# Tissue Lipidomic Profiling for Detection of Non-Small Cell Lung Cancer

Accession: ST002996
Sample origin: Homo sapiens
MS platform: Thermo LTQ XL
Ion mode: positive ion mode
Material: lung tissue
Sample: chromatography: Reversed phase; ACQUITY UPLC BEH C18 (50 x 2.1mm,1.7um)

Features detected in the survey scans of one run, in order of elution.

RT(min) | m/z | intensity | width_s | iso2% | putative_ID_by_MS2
0.45 | 204.123 | 3.4e8 | 5 | 1 |
0.45 | 248.149 | 1.0e7 | 5 | - |
0.45 | 146.118 | 8.9e6 | 5 | - |
0.47 | 162.112 | 1.3e8 | 7 | - |
0.47 | 118.086 | 5.4e7 | 11 | - |
0.47 | 358.201 | 5.3e7 | 5 | - |
0.47 | 137.046 | 4.5e7 | 3 | - |
0.47 | 232.154 | 3.7e7 | 12 | - |
0.47 | 203.150 | 2.3e7 | 9 | - |
0.47 | 291.070 | 1.6e7 | 7 | - |
0.47 | 126.022 | 1.2e7 | 12 | - |
0.47 | 148.060 | 1.1e7 | 14 | - |
0.47 | 218.139 | 1.1e7 | 5 | - |
0.47 | 130.050 | 8.4e6 | 5 | - |
0.49 | 162.149 | 9.5e7 | 13 | - |
0.49 | 175.119 | 4.0e7 | 18 | - |
0.49 | 140.068 | 3.8e7 | 7 | - |
0.49 | 221.186 | 3.5e7 | 5 | - |
0.49 | 169.986 | 2.0e7 | 7 | - |
0.49 | 307.044 | 1.7e7 | 7 | - |
0.49 | 159.028 | 1.7e7 | 7 | - |
0.49 | 409.183 | 1.1e7 | 9 | - |
0.49 | 453.209 | 1.1e7 | 9 | - |
0.49 | 185.960 | 9.3e6 | 7 | - |
0.49 | 365.157 | 9.0e6 | 9 | - |
0.49 | 497.235 | 8.6e6 | 7 | - |
0.51 | 137.046 | 5.0e7 | 7 | - |
0.51 | 156.042 | 4.4e7 | 8 | 7 |
0.51 | 292.181 | 3.6e7 | 8 | - |
0.51 | 116.071 | 2.2e7 | 12 | - |
0.51 | 344.172 | 1.6e7 | 9 | - |
0.51 | 175.002 | 1.2e7 | 7 | - |
0.51 | 382.127 | 8.5e6 | 6 | - |
0.54 | 393.142 | 6.0e7 | 6 | - |
0.54 | 132.102 | 4.8e7 | 11 | - |
0.54 | 123.055 | 3.2e7 | 10 | - |
0.54 | 405.153 | 2.7e7 | 8 | - |
0.54 | 356.100 | 2.0e7 | 7 | - |
0.54 | 166.086 | 2.0e7 | 11 | - |
0.54 | 120.081 | 1.6e7 | 11 | - |
0.54 | 218.211 | 1.0e7 | 13 | - |
0.57 | 398.148 | 1.2e8 | 6 | - |
0.57 | 387.180 | 1.2e8 | 8 | 10 |
0.57 | 342.202 | 9.5e7 | 8 | - |
0.57 | 363.131 | 7.3e7 | 8 | - |
0.57 | 404.207 | 3.1e7 | 8 | - |
0.57 | 423.223 | 2.7e7 | 9 | - |
0.57 | 372.213 | 2.5e7 | 8 | - |
0.57 | 546.221 | 1.8e7 | 8 | - |
0.57 | 235.180 | 1.6e7 | 17 | - |
0.57 | 367.197 | 1.4e7 | 10 | - |
0.57 | 474.163 | 1.3e7 | 8 | - |
0.57 | 335.171 | 1.1e7 | 8 | - |
0.57 | 426.223 | 9.1e6 | 10 | - |
0.61 | 435.189 | 2.2e8 | 6 | 16 |
0.61 | 516.210 | 1.8e8 | 9 | 6 |
0.61 | 377.218 | 1.4e8 | 8 | - |
0.61 | 453.167 | 1.4e8 | 9 | 6 |
0.61 | 415.211 | 8.1e7 | 10 | 8 |
0.61 | 500.236 | 6.8e7 | 8 | - |
0.61 | 419.215 | 5.0e7 | 6 | - |
0.61 | 432.238 | 2.7e7 | 10 | - |
0.61 | 384.308 | 2.0e7 | 8 | - |
0.61 | 340.282 | 1.8e7 | 6 | - |
0.61 | 430.245 | 1.6e7 | 12 | - |
0.61 | 525.292 | 1.6e7 | 8 | - |
0.61 | 576.302 | 1.6e7 | 9 | - |
0.61 | 246.243 | 1.5e7 | 14 | - |
0.61 | 531.317 | 1.5e7 | 12 | - |
0.61 | 597.231 | 1.3e7 | 8 | - |
0.61 | 147.113 | 1.2e7 | 28 | - |
0.61 | 414.215 | 1.2e7 | 10 | - |
0.61 | 400.282 | 1.0e7 | 8 | - |
0.61 | 275.212 | 9.6e6 | 14 | - |
0.64 | 104.107 | 4.4e8 | 9 | - |
0.64 | 486.200 | 3.4e8 | 8 | 6 |
0.64 | 414.260 | 2.5e8 | 8 | 3 |
0.64 | 495.281 | 2.5e8 | 9 | 4 |
0.64 | 470.226 | 5.1e7 | 8 | - |
0.64 | 312.191 | 4.3e7 | 12 | - |
0.64 | 406.352 | 2.0e7 | 9 | - |
0.64 | 326.207 | 1.4e7 | 9 | - |
0.64 | 653.316 | 1.2e7 | 7 | - |
0.67 | 274.274 | 2.7e9 | 12 | 2 |
0.67 | 465.271 | 7.8e8 | 12 | 4 |
0.67 | 318.300 | 6.1e8 | 12 | 2 |
0.67 | 639.278 | 3.5e8 | 7 | 12 |
0.67 | 405.178 | 1.8e8 | 8 | 8 |
0.67 | 362.326 | 1.3e8 | 12 | 4 |
0.67 | 230.248 | 1.0e8 | 10 | - |
0.67 | 792.357 | 7.6e7 | 7 | 15 |
0.67 | 623.305 | 7.5e7 | 7 | 7 |
0.67 | 648.359 | 5.6e7 | 8 | 10 |
0.67 | 669.289 | 4.8e7 | 8 | 12 |
0.67 | 489.199 | 4.6e7 | 7 | - |
0.67 | 286.310 | 2.0e7 | 7 | - |
0.67 | 304.300 | 1.8e7 | 8 | - |
0.67 | 500.215 | 1.7e7 | 9 | - |
0.67 | 389.204 | 1.5e7 | 10 | - |
0.67 | 776.383 | 1.4e7 | 7 | - |
0.67 | 269.113 | 9.2e6 | 18 | - |
0.67 | 130.086 | 8.7e6 | 17 | - |
0.69 | 618.349 | 6.9e8 | 10 | 9 |
0.69 | 588.268 | 1.9e8 | 7 | 9 |
0.69 | 771.428 | 1.3e8 | 7 | 11 |
0.69 | 468.270 | 1.0e8 | 14 | 4 |
0.69 | 565.252 | 4.5e7 | 7 | - |
0.69 | 543.286 | 2.9e7 | 16 | - |
0.69 | 454.254 | 2.7e7 | 7 | - |
0.69 | 572.293 | 2.5e7 | 7 | - |
0.69 | 288.289 | 2.1e7 | 7 | - |
0.69 | 290.269 | 1.8e7 | 12 | - |
0.69 | 946.646 | 1.4e7 | 8 | - |
0.69 | 924.506 | 1.3e7 | 7 | - |
0.69 | 632.364 | 1.3e7 | 10 | - |
0.69 | 316.284 | 1.2e7 | 10 | - |
0.69 | 776.480 | 1.1e7 | 11 | - |
0.69 | 324.192 | 1.1e7 | 12 | - |
0.71 | 384.249 | 1.3e9 | 18 | 4 |
0.71 | 567.338 | 1.4e8 | 12 | 8 |
0.71 | 325.175 | 2.5e7 | 18 | - |
0.71 | 695.361 | 2.1e7 | 12 | - |
0.71 | 367.222 | 1.6e7 | 16 | - |
0.71 | 370.295 | 1.2e7 | 12 | - |
0.71 | 256.263 | 8.9e6 | 12 | - |
0.73 | 711.336 | 1.6e8 | 11 | 16 |
0.73 | 346.331 | 1.1e8 | 11 | - |
0.73 | 272.258 | 6.2e7 | 12 | 26 |
0.73 | 479.286 | 4.3e7 | 14 | - |
0.73 | 390.357 | 2.0e7 | 11 | - |
0.73 | 864.414 | 1.4e7 | 11 | - |
0.73 | 254.248 | 1.2e7 | 11 | - |
0.73 | 749.541 | 9.9e6 | 11 | - |
0.75 | 690.406 | 3.1e8 | 11 | 10 |
0.75 | 302.305 | 2.3e8 | 11 | 3 |
0.75 | 542.283 | 7.9e7 | 16 | - |
0.75 | 843.485 | 2.3e7 | 11 | 17 |
0.75 | 448.244 | 2.1e7 | 15 | - |
0.75 | 526.312 | 1.9e7 | 12 | - |
0.75 | 793.567 | 9.1e6 | 11 | - |
0.75 | 195.040 | 8.7e6 | 20 | - |
0.75 | 671.376 | 8.5e6 | 16 | - |
0.78 | 558.257 | 6.7e8 | 16 | 8 |
0.78 | 372.310 | 5.6e7 | 10 | - |
0.78 | 537.286 | 1.5e7 | 15 | - |
0.78 | 576.410 | 1.4e7 | 8 | - |
0.78 | 609.348 | 9.3e6 | 16 | - |
0.81 | 537.328 | 2.6e9 | 15 | 6 |
0.81 | 741.346 | 5.4e7 | 10 | - |
0.81 | 296.258 | 4.9e7 | 12 | - |
0.81 | 488.357 | 4.8e7 | 10 | - |
0.81 | 532.384 | 2.8e7 | 10 | - |
0.81 | 718.330 | 1.2e7 | 9 | - |
0.81 | 316.321 | 1.0e7 | 11 | - |
0.81 | 416.336 | 9.4e6 | 9 | - |
0.85 | 104.107 | 1.1e8 | 11 | - |
0.85 | 720.417 | 8.2e7 | 11 | 12 |
0.85 | 444.331 | 5.8e7 | 8 | - |
0.85 | 400.305 | 3.8e7 | 9 | - |
0.85 | 576.291 | 2.6e7 | 11 | - |
0.85 | 374.326 | 2.6e7 | 9 | - |
0.85 | 526.292 | 2.6e7 | 10 | - |
0.85 | 421.234 | 2.2e7 | 9 | - |
0.85 | 509.286 | 1.5e7 | 11 | - |
0.85 | 468.307 | 1.4e7 | 12 | - |
0.85 | 448.341 | 1.2e7 | 9 | - |
0.85 | 452.276 | 1.1e7 | 14 | - | LPE 16:1, C21H42NO7P [M+H]+
0.85 | 383.279 | 1.1e7 | 9 | - |
0.85 | 405.261 | 9.4e6 | 9 | - |
0.88 | 502.292 | 1.7e8 | 10 | - |
0.88 | 544.339 | 3.5e7 | 10 | - |
0.88 | 424.342 | 3.1e7 | 11 | - |
0.88 | 398.326 | 2.7e7 | 15 | - |
0.88 | 679.390 | 2.6e7 | 11 | 9 |
0.88 | 565.359 | 2.2e7 | 15 | - |
0.88 | 494.324 | 2.0e7 | 11 | - |
0.88 | 356.279 | 1.6e7 | 8 | - |
0.88 | 700.320 | 1.3e7 | 8 | - |
0.88 | 578.354 | 1.1e7 | 15 | - |
0.88 | 361.273 | 1.1e7 | 8 | - |
0.88 | 368.424 | 8.4e6 | 10 | - |
0.91 | 374.362 | 9.8e7 | 11 | - |
0.91 | 284.331 | 6.2e7 | 9 | - |
0.91 | 520.339 | 5.6e7 | 9 | 5 |
0.91 | 280.263 | 3.2e7 | 13 | - |
0.91 | 298.274 | 3.1e7 | 11 | - |
0.91 | 418.389 | 2.2e7 | 9 | - |
0.91 | 561.258 | 1.7e7 | 21 | - |
0.91 | 819.583 | 1.5e7 | 11 | 23 |
0.91 | 528.308 | 1.2e7 | 13 | - |
0.93 | 330.336 | 2.1e8 | 9 | 2 |
0.93 | 300.289 | 5.5e7 | 13 | - |
0.93 | 478.292 | 5.4e7 | 11 | - |
0.93 | 282.279 | 5.0e7 | 13 | - |
0.93 | 540.327 | 4.9e7 | 11 | - |
0.93 | 298.346 | 4.1e7 | 9 | - |
0.93 | 342.373 | 1.9e7 | 9 | - |
0.93 | 466.327 | 1.6e7 | 13 | - |
0.93 | 482.323 | 1.5e7 | 9 | - |
0.93 | 555.292 | 9.5e6 | 9 | - |
0.93 | 546.399 | 8.6e6 | 8 | - |
0.95 | 444.404 | 9.4e6 | 11 | - |
0.97 | 400.378 | 3.8e7 | 9 | - |
0.97 | 504.309 | 1.8e7 | 9 | - |
0.97 | 894.425 | 1.5e7 | 13 | 17 |
0.97 | 546.356 | 8.8e6 | 10 | - |
0.99 | 400.342 | 2.4e8 | 9 | 4 |
0.99 | 356.352 | 8.5e7 | 9 | 3 |
0.99 | 873.496 | 4.6e7 | 10 | - |
0.99 | 184.073 | 3.0e7 | 24 | - |
0.99 | 722.432 | 1.7e7 | 16 | 16 |
0.99 | 668.413 | 8.9e6 | 9 | - |
1.02 | 426.357 | 6.4e7 | 9 | - |
1.02 | 550.446 | 4.7e7 | 10 | 7 |
1.02 | 832.469 | 1.7e7 | 17 | 13 |
1.02 | 485.289 | 1.5e7 | 9 | - |
1.02 | 610.371 | 1.1e7 | 11 | - |
1.02 | 556.441 | 1.0e7 | 9 | - |
1.02 | 502.315 | 9.6e6 | 9 | - |
1.06 | 534.317 | 8.9e7 | 10 | 6 |
1.06 | 551.343 | 7.6e7 | 10 | 6 |
1.06 | 572.273 | 2.4e7 | 9 | - |
1.06 | 478.254 | 1.6e7 | 11 | - |
1.06 | 512.415 | 1.2e7 | 10 | - |
1.09 | 496.340 | 1.0e9 | 9 | 5 |
1.09 | 594.376 | 2.8e7 | 10 | 7 |
1.09 | 530.324 | 2.4e7 | 9 | - |
1.09 | 518.321 | 1.5e7 | 10 | - |
1.09 | 991.671 | 1.4e7 | 8 | - |
1.09 | 468.389 | 9.3e6 | 11 | - |
1.12 | 454.292 | 1.5e8 | 11 | - | LPE 16:0, C21H44NO7P [M+H]+
1.12 | 522.355 | 1.2e8 | 10 | 5 |
1.12 | 352.321 | 1.7e7 | 16 | - |
1.16 | 254.248 | 1.6e7 | 11 | - |
1.17 | 480.308 | 9.3e7 | 11 | 4 |
1.17 | 589.395 | 1.1e7 | 14 | - |
1.17 | 622.407 | 8.8e6 | 15 | - |
1.19 | 456.295 | 3.8e7 | 11 | 5 |
1.19 | 480.344 | 2.4e7 | 18 | - |
1.21 | 660.423 | 1.7e7 | 11 | - |
1.21 | 446.420 | 9.4e6 | 9 | - |
1.21 | 494.358 | 9.1e6 | 13 | - |
1.21 | 534.452 | 8.5e6 | 9 | - |
1.23 | 402.394 | 4.6e7 | 10 | 4 |
1.23 | 312.362 | 2.9e7 | 10 | - |
1.23 | 636.423 | 8.4e6 | 11 | - |
1.26 | 358.368 | 1.1e8 | 9 | 3 |
1.26 | 326.378 | 8.6e7 | 9 | 3 |
1.26 | 583.324 | 2.8e7 | 12 | 6 |
1.26 | 704.422 | 2.6e7 | 11 | 11 |
1.26 | 601.334 | 2.4e7 | 10 | 6 |
1.26 | 526.313 | 2.2e7 | 12 | - |
1.26 | 559.519 | 2.1e7 | 10 | 9 |
1.26 | 330.300 | 1.7e7 | 9 | - |
1.26 | 482.360 | 1.6e7 | 10 | - |
1.26 | 510.355 | 1.4e7 | 10 | - |
1.30 | 280.264 | 3.2e8 | 12 | 2 |
1.30 | 438.298 | 1.3e8 | 11 | 3 | LPE O-16:1, C21H44NO6P [M+H]+
1.30 | 263.237 | 4.3e7 | 12 | - |
1.30 | 533.431 | 2.0e7 | 11 | 7 |
1.30 | 1026.575 | 1.3e7 | 18 | 20 |
1.30 | 687.395 | 1.2e7 | 11 | - |
1.30 | 985.548 | 1.1e7 | 18 | 25 |
1.30 | 245.226 | 8.8e6 | 12 | - |
1.33 | 464.313 | 2.7e7 | 11 | - |
1.33 | 650.438 | 1.2e7 | 16 | - |
1.37 | 428.373 | 8.9e7 | 15 | 5 |
1.37 | 878.538 | 8.3e6 | 27 | 21 |
1.42 | 354.336 | 1.0e7 | 14 | - |
1.42 | 626.401 | 9.0e6 | 12 | 9 |
1.44 | 508.375 | 6.6e7 | 18 | 5 |
1.44 | 862.542 | 8.6e6 | 27 | - |
1.46 | 875.501 | 1.3e7 | 15 | 13 |
1.47 | 256.263 | 1.7e8 | 12 | 2 |
1.51 | 700.454 | 1.6e7 | 12 | - |
1.51 | 537.535 | 1.4e7 | 9 | - |
1.51 | 372.347 | 1.2e7 | 10 | - |
1.51 | 270.315 | 1.1e7 | 12 | - |
1.54 | 524.371 | 3.1e8 | 11 | 5 |
1.54 | 622.407 | 1.7e7 | 13 | 10 |
1.58 | 282.279 | 1.8e9 | 16 | 2 |
1.58 | 265.252 | 3.8e7 | 16 | - |
1.58 | 247.242 | 1.3e7 | 15 | - |
1.61 | 563.551 | 2.4e8 | 15 | 9 |
1.61 | 482.324 | 1.8e8 | 15 | 5 |
1.61 | 304.261 | 1.1e7 | 15 | - |
1.61 | 282.295 | 1.1e7 | 15 | - |
1.64 | 804.537 | 8.8e6 | 15 | - |
1.66 | 814.558 | 1.3e7 | 22 | - |
1.66 | 788.542 | 9.5e6 | 18 | - |
1.70 | 228.196 | 1.8e7 | 18 | - |
1.70 | 830.553 | 1.5e7 | 53 | - |
1.72 | 631.442 | 2.0e7 | 9 | 10 |
1.72 | 522.390 | 1.9e7 | 11 | - |
1.72 | 846.548 | 1.4e7 | 30 | - |
1.75 | 688.454 | 1.3e7 | 11 | 15 |
1.82 | 828.538 | 2.4e7 | 13 | - |
1.82 | 510.392 | 1.4e7 | 11 | - |
1.85 | 466.329 | 5.3e7 | 11 | 5 |
1.85 | 688.369 | 8.9e6 | 11 | 16 |
1.94 | 546.437 | 2.0e7 | 12 | 8 |
2.05 | 558.437 | 1.2e8 | 14 | 9 |
2.05 | 522.390 | 9.5e6 | 12 | - |
2.09 | 536.406 | 3.0e7 | 10 | 6 |
2.15 | 567.582 | 1.6e7 | 8 | 9 |
2.17 | 284.295 | 2.1e8 | 12 | 2 |
2.17 | 325.321 | 9.5e6 | 12 | - |
2.19 | 806.553 | 4.3e7 | 15 | 13 |
2.19 | 593.598 | 2.6e7 | 10 | 8 |
2.23 | 310.310 | 2.3e8 | 16 | 3 |
2.23 | 550.421 | 5.0e7 | 14 | - |
2.23 | 619.613 | 2.8e7 | 15 | 12 |
2.23 | 770.496 | 1.1e7 | 15 | - |
2.23 | 555.376 | 8.6e6 | 12 | - |
2.28 | 790.559 | 6.2e7 | 25 | 13 |
2.34 | 788.543 | 4.6e7 | 23 | - |
2.34 | 391.284 | 2.5e7 | 10 | 4 |
2.34 | 336.326 | 2.4e7 | 13 | 2 |
2.34 | 576.437 | 1.2e7 | 27 | 7 |
2.38 | 456.441 | 3.1e7 | 10 | 5 |
2.38 | 816.574 | 1.8e7 | 30 | - |
2.40 | 401.341 | 1.2e7 | 10 | 6 |
2.67 | 431.179 | 4.9e7 | 10 | 4 |
2.69 | 856.569 | 9.6e6 | 16 | - |
2.71 | 564.437 | 5.6e7 | 10 | 7 |
2.71 | 569.392 | 1.0e7 | 10 | 6 |
2.71 | 605.463 | 1.0e7 | 17 | 9 |
3.06 | 569.392 | 8.4e6 | 14 | - |
3.08 | 564.437 | 7.8e7 | 13 | 7 |
3.10 | 934.639 | 2.2e7 | 9 | 20 |
3.15 | 312.326 | 2.2e7 | 13 | 3 |
3.15 | 590.452 | 1.3e7 | 13 | - |
3.15 | 649.660 | 1.0e7 | 11 | 12 |
3.19 | 338.342 | 5.5e8 | 13 | 3 |
3.19 | 321.315 | 1.0e7 | 13 | - |
3.21 | 675.676 | 1.1e8 | 10 | 12 |
3.21 | 774.563 | 3.9e7 | 28 | - |
3.21 | 406.329 | 1.2e7 | 68 | 4 |
3.21 | 360.323 | 1.0e7 | 9 | - |
3.21 | 834.584 | 9.9e6 | 22 | 16 |
3.27 | 772.548 | 5.5e7 | 30 | - |
3.31 | 796.548 | 1.9e7 | 13 | - |
3.33 | 818.589 | 1.4e7 | 23 | 13 |
3.34 | 484.472 | 4.2e7 | 15 | 6 |
3.36 | 822.563 | 9.1e6 | 47 | - |
3.40 | 790.559 | 5.5e7 | 26 | - |
3.46 | 642.436 | 2.2e7 | 9 | 9 |
3.46 | 814.558 | 1.9e7 | 23 | - |
3.48 | 816.574 | 2.0e7 | 22 | - |
3.50 | 687.505 | 8.5e6 | 8 | 12 |
3.52 | 578.452 | 1.9e7 | 11 | 9 |
3.52 | 647.512 | 1.0e7 | 10 | 8 |
3.54 | 840.574 | 1.0e7 | 22 | - |
3.55 | 488.394 | 7.1e7 | 9 | 5 |
3.55 | 327.253 | 1.2e7 | 9 | - |
3.55 | 493.350 | 1.1e7 | 9 | - |
3.57 | 798.564 | 4.1e7 | 32 | - |
3.63 | 384.347 | 1.7e7 | 130 | - |
3.65 | 673.527 | 1.8e7 | 12 | 12 |
3.65 | 536.504 | 9.6e6 | 21 | - |
3.67 | 592.468 | 3.4e7 | 10 | 8 |
3.78 | 836.543 | 1.6e7 | 16 | - |
3.83 | 792.574 | 1.4e7 | 22 | 10 |
3.87 | 670.467 | 2.3e7 | 11 | 10 |
3.87 | 776.578 | 1.0e7 | 17 | 12 |
3.96 | 592.468 | 4.2e7 | 10 | 8 |
3.96 | 824.579 | 1.8e7 | 52 | - |
3.98 | 429.373 | 2.6e7 | 10 | 6 |
3.98 | 661.527 | 1.3e7 | 12 | 9 |
3.98 | 812.543 | 9.1e6 | 17 | - |
4.00 | 818.590 | 2.1e7 | 28 | - |
4.03 | 431.352 | 2.7e7 | 9 | 5 |
4.03 | 752.522 | 1.4e7 | 10 | - |
4.05 | 337.273 | 4.8e7 | 20 | 3 |
4.05 | 802.594 | 1.4e7 | 29 | 11 |
4.07 | 814.559 | 1.7e7 | 11 | - |
4.09 | 556.530 | 2.9e7 | 12 | 9 |
4.11 | 800.579 | 2.7e7 | 26 | - |
4.13 | 788.543 | 2.6e7 | 19 | - |
4.13 | 366.373 | 1.3e7 | 10 | - |
4.13 | 771.516 | 1.3e7 | 19 | 15 |
4.13 | 340.357 | 9.1e6 | 10 | - |
4.17 | 826.594 | 1.1e7 | 66 | - |
4.17 | 842.590 | 8.6e6 | 46 | - |
4.21 | 796.548 | 1.4e7 | 11 | - |
4.30 | 804.553 | 2.6e7 | 30 | - |
4.34 | 512.504 | 5.1e8 | 14 | 7 |
4.34 | 717.553 | 1.0e7 | 12 | - |
4.38 | 702.506 | 1.0e7 | 35 | 10 |
4.39 | 838.558 | 1.7e7 | 17 | - |
4.39 | 670.467 | 1.3e7 | 10 | 14 |
4.39 | 385.273 | 8.9e6 | 16 | - |
4.41 | 778.537 | 3.2e7 | 11 | - |
4.45 | 538.519 | 3.3e7 | 19 | 7 |
4.47 | 516.426 | 1.1e8 | 10 | 6 |
4.47 | 854.568 | 1.5e7 | 11 | 17 |
4.47 | 521.381 | 1.3e7 | 8 | - |
4.47 | 355.284 | 9.2e6 | 8 | - |
4.51 | 805.557 | 1.4e7 | 28 | - |
4.53 | 675.544 | 5.0e8 | 11 | 9 |
